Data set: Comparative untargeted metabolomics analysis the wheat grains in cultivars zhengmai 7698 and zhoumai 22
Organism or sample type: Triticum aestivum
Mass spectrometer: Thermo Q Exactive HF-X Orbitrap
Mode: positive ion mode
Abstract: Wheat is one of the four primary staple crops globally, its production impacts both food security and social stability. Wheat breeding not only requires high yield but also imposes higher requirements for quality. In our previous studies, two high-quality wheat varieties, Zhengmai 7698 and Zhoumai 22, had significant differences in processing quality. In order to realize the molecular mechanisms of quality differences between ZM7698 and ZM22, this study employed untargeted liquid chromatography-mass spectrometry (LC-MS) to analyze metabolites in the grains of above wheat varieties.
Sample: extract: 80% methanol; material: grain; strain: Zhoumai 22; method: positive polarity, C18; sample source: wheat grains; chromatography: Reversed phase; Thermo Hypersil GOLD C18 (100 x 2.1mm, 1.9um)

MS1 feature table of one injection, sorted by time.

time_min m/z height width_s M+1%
10.62 613.4804 2.5e7 12 -
10.62 699.4523 1.8e7 5 41
10.62 369.2851 9.7e6 5 34
10.62 883.5299 8.8e6 37 -
10.62 163.0390 8.8e6 8 -
10.62 149.0234 8.5e6 8 -
10.62 385.2625 7.3e6 5 22
10.62 663.4811 6.9e6 10 44
10.62 625.4477 6.8e6 4 48
10.62 355.2606 5.6e6 5 -
10.62 371.2932 4.5e6 6 -
10.62 377.2435 4.0e6 5 -
10.63 463.3184 1.3e7 6 34
10.63 599.1770 7.7e6 9 -
10.63 441.3353 5.0e6 5 34
10.63 767.4399 4.1e6 6 -
10.64 591.4960 2.6e7 11 43
10.64 855.2066 5.1e6 8 58
10.65 256.2636 1.3e7 5 18
10.66 497.2795 1.1e7 7 -
10.66 937.7401 7.3e6 13 -
10.66 679.5179 6.0e6 4 57
10.66 735.1513 3.7e6 9 -
10.67 685.5354 1.4e7 3 47
10.67 397.2723 1.2e7 6 24
10.67 381.3522 9.4e6 4 -
10.67 449.3026 6.3e6 9 -
10.68 519.2609 1.6e7 7 29
10.68 665.4965 1.1e7 12 37
10.69 267.2685 1.6e7 5 27
10.69 378.2892 1.4e7 4 52
10.69 376.3412 1.0e7 6 27
10.69 517.2728 1.0e7 5 -
10.69 427.2896 8.1e6 6 -
10.69 557.4437 5.1e6 4 59
10.70 299.2939 1.1e7 5 -
10.70 485.3609 1.0e7 8 30
10.70 439.3183 9.4e6 6 -
10.70 465.2492 8.0e6 6 -
10.70 671.4853 7.8e6 8 -
10.70 355.2512 6.5e6 6 -
10.70 511.2553 5.7e6 6 -
10.70 571.2196 5.1e6 6 -
10.70 592.3980 4.5e6 8 -
10.70 593.5973 4.0e6 6 52
10.71 371.3166 1.4e7 10 28
10.71 403.2784 1.1e7 5 -
10.71 532.9408 7.2e6 3 -
10.71 833.5385 6.4e6 7 -
10.71 533.3809 6.1e6 6 -
10.71 838.8381 5.9e6 34 -
10.71 409.1617 5.9e6 23 -
10.71 533.2375 5.4e6 7 -
10.71 752.5710 4.7e6 4 -
10.71 391.3186 4.5e6 15 -
10.71 428.2939 4.1e6 5 -
10.72 240.2323 2.4e7 5 22
10.72 226.2168 2.2e7 5 14
10.72 212.2010 2.0e7 5 15
10.72 268.2635 1.9e7 5 17
10.72 198.1855 1.5e7 5 -
10.72 353.7877 9.3e6 7 64
10.72 221.6519 7.4e6 7 -
10.72 424.8969 5.9e6 36 -
10.72 163.1483 5.0e6 5 -
10.72 292.3000 4.9e6 5 -
10.72 177.1641 4.8e6 6 -
10.72 753.5738 3.7e6 3 -
10.73 381.3199 2.7e7 6 -
10.73 254.2481 2.3e7 6 23
10.73 184.1699 1.2e7 6 -
10.73 170.1540 8.9e6 6 -
10.73 702.6010 8.5e6 8 43
10.73 135.1170 7.6e6 5 -
10.73 156.1385 6.6e6 6 -
10.73 149.1326 6.5e6 6 -
10.73 142.1228 6.3e6 6 -
10.73 268.3000 4.4e6 5 -
10.73 744.6628 3.7e6 7 -
10.73 109.0652 3.7e6 3 -
10.73 221.6554 1.0e7 5 -
10.73 114.0916 5.3e6 7 -
10.73 121.1014 5.1e6 5 -
10.73 128.1071 5.0e6 6 -
10.73 508.4379 5.0e6 6 59
10.73 109.1015 4.8e6 5 -
10.73 237.2214 4.6e6 5 -
10.73 219.2112 4.4e6 5 -
10.73 329.7869 4.2e6 4 -
10.73 223.2058 3.8e6 3 -
10.74 310.3438 6.7e6 4 -
10.74 645.4704 4.9e6 10 -
10.74 741.5683 4.6e6 11 -
10.75 332.2621 2.4e7 8 20
10.75 468.2677 5.8e6 8 -
10.75 410.3106 4.4e6 8 -
10.75 429.3730 3.7e6 4 -
10.76 332.1766 8.2e6 9 -
10.76 329.2850 6.2e6 7 -
10.77 347.2918 2.3e7 5 21
